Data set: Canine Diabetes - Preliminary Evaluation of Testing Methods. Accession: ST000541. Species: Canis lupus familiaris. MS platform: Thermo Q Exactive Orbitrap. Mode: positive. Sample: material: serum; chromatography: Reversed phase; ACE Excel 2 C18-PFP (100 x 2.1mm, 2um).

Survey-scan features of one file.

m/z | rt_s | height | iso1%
121.063 | 1025 | 2.5e6 | 7
81.045 | 1025 | 2.5e7 | -
179.092 | 1025 | 1.8e7 | 9
174.090 | 1025 | 1.7e7 | 8
133.063 | 1025 | 9.6e6 | -
126.066 | 1025 | 6.6e6 | 6
202.108 | 1025 | 5.4e6 | -
109.071 | 1025 | 2.5e6 | 3
147.079 | 1026 | 2.3e6 | 5
108.068 | 1026 | 3.5e7 | -
107.060 | 1026 | 1.7e7 | -
167.092 | 1026 | 9.9e6 | 7
123.079 | 1026 | 3.5e7 | 6
82.052 | 1026 | 4.0e6 | -
98.047 | 1026 | 3.6e6 | -
92.037 | 1026 | 1.9e6 | 5
150.085 | 1028 | 2.1e6 | -
94.052 | 1029 | 1.2e7 | -
79.029 | 1029 | 1.4e6 | 5
149.082 | 1029 | 2.7e7 | -
112.075 | 1029 | 2.5e6 | 7
111.055 | 1029 | 1.9e6 | -
134.071 | 1029 | 1.6e6 | -
105.045 | 1030 | 1.4e6 | 7
135.079 | 1031 | 4.2e7 | -
161.082 | 1031 | 3.1e7 | 8
83.060 | 1036 | 4.3e6 | 5
94.052 | 1037 | 1.2e7 | 6
136.082 | 1037 | 2.8e6 | 2
153.089 | 1037 | 2.8e6 | 7
110.071 | 1037 | 1.5e6 | 6
